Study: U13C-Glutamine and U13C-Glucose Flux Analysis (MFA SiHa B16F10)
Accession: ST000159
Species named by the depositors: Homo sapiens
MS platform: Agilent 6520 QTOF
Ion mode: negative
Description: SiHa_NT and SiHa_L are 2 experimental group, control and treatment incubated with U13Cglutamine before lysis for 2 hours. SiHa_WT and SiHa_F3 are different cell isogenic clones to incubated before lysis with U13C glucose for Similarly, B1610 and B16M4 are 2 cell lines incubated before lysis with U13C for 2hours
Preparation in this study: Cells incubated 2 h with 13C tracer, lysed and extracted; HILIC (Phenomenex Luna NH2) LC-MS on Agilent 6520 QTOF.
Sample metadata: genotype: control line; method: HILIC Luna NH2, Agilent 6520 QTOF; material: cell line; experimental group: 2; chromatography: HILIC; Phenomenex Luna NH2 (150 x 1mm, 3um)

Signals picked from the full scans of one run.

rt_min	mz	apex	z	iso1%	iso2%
24.40	253.019	1.6e3	-	-	-
24.40	392.851	1.1e3	-	-	-
24.42	260.919	3.0e3	-	-	-
24.42	312.986	1.9e3	-	-	-
24.42	320.886	1.5e3	-	-	-
24.42	582.811	1.0e3	-	-	-
24.43	319.885	1.7e3	-	-	-
24.43	270.931	1.4e3	-	-	-
24.45	195.031	1.3e3	-	-	-
24.45	150.939	1.0e3	-	-	-
24.45	438.886	9.7e2	-	-	-
24.47	761.767	2.0e3	-	-	-
24.47	374.854	1.7e3	-	-	-
24.47	332.887	1.6e3	-	-	-
24.47	233.045	1.5e3	-	-	-
24.47	726.789	1.4e3	-	-	-
24.47	603.814	1.0e3	-	-	-
24.47	293.045	9.6e2	-	-	-
24.48	492.802	1.1e3	-	-	-
24.48	309.085	9.5e2	-	-	-
24.50	562.833	1.0e3	-	-	-
24.50	863.734	1.0e3	-	-	-
24.50	555.812	9.5e2	-	-	-
24.52	596.817	3.5e3	-	-	-
24.52	254.907	2.5e3	-	-	-
24.52	701.798	1.8e3	-	-	-
24.53	314.880	1.9e3	-	-	-
24.55	865.739	1.1e3	-	-	-
24.57	544.849	1.4e3	-	-	-
24.57	674.793	1.4e3	-	-	-
24.58	295.891	1.5e3	-	-	-
24.60	459.830	1.5e3	-	-	-
24.60	434.971	1.4e3	1	33	-
24.60	726.783	1.1e3	-	-	-
24.60	422.858	9.7e2	-	-	-
24.61	176.896	1.9e3	-	-	-
24.61	330.847	1.7e3	-	-	-
24.61	233.042	1.6e3	-	-	-
24.65	254.956	1.4e3	-	-	-
24.65	270.932	1.2e3	-	-	-
24.65	285.096	1.2e3	-	-	-
24.65	376.856	1.1e3	-	-	-
24.65	296.881	1.0e3	-	-	-
24.66	312.985	1.8e3	-	-	-
24.66	550.767	1.5e3	-	-	-
24.66	175.956	1.2e3	-	-	-
24.66	654.748	1.0e3	-	-	-
24.68	544.846	1.5e3	-	-	-
24.68	177.041	1.2e3	-	-	-
24.70	639.783	2.8e3	-	-	-
24.70	330.903	1.2e3	-	-	-
24.70	168.962	1.2e3	-	-	-
24.70	522.838	9.7e2	-	-	-
24.73	295.888	1.2e3	-	-	-
24.75	1041.039	2.2e3	-	-	-
24.76	837.746	1.2e3	-	-	-
24.76	196.995	9.9e2	-	-	-
24.78	452.824	1.3e3	-	-	-
24.81	314.879	2.0e3	-	-	-
24.81	150.938	1.3e3	-	-	-
24.81	382.899	1.1e3	-	-	-
24.83	698.763	1.3e3	-	-	-
24.85	174.058	2.1e3	-	-	-
24.86	233.043	1.5e3	-	-	-
24.86	362.899	1.1e3	-	-	-
24.86	702.803	9.5e2	-	-	-
24.90	176.893	1.8e3	-	-	-
24.90	195.912	1.6e3	-	-	-
24.90	295.891	1.5e3	-	-	-
24.90	492.801	1.3e3	-	-	-
24.91	350.861	2.0e3	-	-	-
24.93	317.890	1.6e3	-	-	-
24.95	312.983	1.7e3	-	-	-
24.96	621.824	1.9e3	-	-	-
24.96	538.804	1.4e3	-	-	-
24.96	839.745	1.2e3	-	-	-
24.96	562.832	1.1e3	-	-	-
25.00	595.802	2.0e3	-	-	-
25.00	276.924	1.2e3	-	-	-
25.01	374.850	1.9e3	1	29	52
25.01	330.899	1.1e3	-	-	-
25.01	417.871	1.0e3	-	-	-
25.03	193.055	1.1e3	-	-	-
25.05	332.883	1.6e3	-	-	-
25.05	330.849	1.1e3	-	-	-
25.05	270.932	9.7e2	-	-	-
25.06	254.957	1.3e3	-	-	-
25.06	438.881	1.1e3	-	-	-
25.08	176.929	2.1e3	-	-	-
25.10	195.908	1.9e3	-	-	-
25.10	1041.041	1.6e3	-	-	-
25.11	654.750	1.1e3	-	-	-
25.13	657.792	3.1e3	-	-	-
25.13	672.753	1.4e3	-	-	-
25.15	175.958	1.1e3	-	-	-
25.15	195.032	1.1e3	-	-	-
25.15	664.779	1.1e3	-	-	-
25.15	438.887	1.0e3	-	-	-
25.16	598.823	1.3e3	-	-	-
25.18	614.785	1.3e3	-	-	-
25.18	233.062	1.3e3	-	-	-
25.20	408.825	9.9e2	-	-	-
25.21	376.856	1.2e3	-	-	-
25.23	716.761	1.6e3	-	-	-
25.23	285.100	9.7e2	-	-	-
25.25	492.797	1.2e3	1	48	-
25.25	196.994	1.1e3	-	-	-
25.25	562.825	1.1e3	-	-	-
25.26	314.883	2.2e3	-	-	-
25.26	295.889	1.6e3	-	-	-
25.26	491.802	1.3e3	-	-	-
25.26	839.743	1.2e3	-	-	-
25.26	452.828	9.7e2	-	-	-
25.28	516.822	1.7e3	-	-	-
25.28	864.739	1.7e3	-	-	-
25.28	177.041	1.2e3	-	-	-
25.30	459.830	1.5e3	-	-	-
25.30	176.980	1.2e3	-	-	-
25.31	330.997	1.1e3	-	-	-
25.33	285.093	1.2e3	-	-	-
25.33	674.791	1.1e3	-	-	-
25.33	309.086	1.1e3	-	-	-
25.35	195.031	1.5e3	-	-	-
25.35	177.039	1.4e3	-	-	-
25.35	716.764	1.2e3	-	-	-
25.35	362.896	1.1e3	-	-	-
25.36	273.885	1.3e3	-	-	-
25.36	555.814	1.0e3	-	-	-
25.36	702.795	1.0e3	-	-	-
25.36	313.899	1.0e3	-	-	-
25.38	866.736	9.8e2	-	-	-
25.40	195.909	2.4e3	-	-	-
25.40	330.895	1.1e3	-	-	-
25.40	717.760	1.0e3	-	-	-
25.43	196.905	3.6e3	-	-	-
25.43	275.881	2.7e3	-	-	-
25.43	340.895	1.7e3	-	-	-
25.43	193.056	1.1e3	-	-	-
25.45	374.852	1.8e3	-	-	-
25.45	434.969	1.2e3	-	-	-
25.46	308.082	1.5e3	-	-	-
25.46	362.898	1.1e3	-	-	-
25.48	537.806	2.1e3	1	56	-
25.48	195.032	1.3e3	-	-	-
25.50	314.883	1.7e3	-	-	-
25.51	176.928	2.1e3	-	-	-
25.51	551.816	1.7e3	-	-	-
25.51	330.902	1.3e3	-	-	-
25.53	176.895	2.2e3	-	-	-
25.55	708.775	1.3e3	-	-	-
25.56	273.883	1.4e3	-	-	-
25.58	561.813	1.4e3	-	-	-
25.58	373.867	1.2e3	-	-	-
25.60	452.821	1.3e3	-	-	-
25.60	576.820	1.1e3	-	-	-
25.60	270.934	9.7e2	-	-	-
25.61	593.779	1.3e3	-	-	-
25.63	348.859	1.0e3	-	-	-
25.65	157.124	1.1e3	-	-	-
25.66	516.814	1.7e3	-	-	-
25.66	674.791	1.1e3	-	-	-
25.68	208.071	1.1e3	-	-	-
25.68	192.070	1.1e3	-	-	-
25.68	392.849	1.1e3	-	-	-
25.73	491.802	1.9e3	-	-	-
25.73	478.835	1.9e3	-	-	-
25.73	683.789	1.9e3	-	-	-
25.73	559.809	1.4e3	-	-	-
25.73	193.053	1.1e3	-	-	-
25.73	345.013	9.5e2	-	-	-
25.75	196.904	3.4e3	-	-	-
25.75	286.912	1.4e3	-	-	-
25.75	392.852	1.3e3	-	-	-
25.75	812.747	1.2e3	-	-	-
25.76	254.956	1.5e3	-	-	-
25.76	198.954	1.2e3	-	-	-
25.76	330.847	1.0e3	-	-	-
25.78	734.769	2.6e3	-	-	-
25.78	317.891	1.9e3	-	-	-
25.78	350.860	1.6e3	-	-	-
25.78	255.233	9.5e2	-	-	-
25.80	379.908	1.9e3	-	-	-
25.80	459.830	1.5e3	1	41	-
25.80	350.910	1.1e3	-	-	-
25.80	674.780	9.6e2	-	-	-
25.81	1030.013	1.9e3	-	-	-
25.81	691.975	1.8e3	-	-	-
25.81	168.964	1.8e3	-	-	-
25.81	177.040	1.3e3	-	-	-
25.81	736.768	1.1e3	-	-	-
25.81	285.096	1.1e3	-	-	-
25.81	141.015	9.9e2	-	-	-
25.83	521.846	1.5e3	-	-	-
25.83	175.956	1.3e3	-	-	-
25.83	362.899	1.1e3	-	-	-
25.85	699.795	1.7e3	-	-	-
25.85	598.824	1.5e3	-	-	-
25.85	150.935	1.1e3	-	-	-
25.86	146.028	1.2e3	-	-	-
25.88	332.885	1.6e3	-	-	-
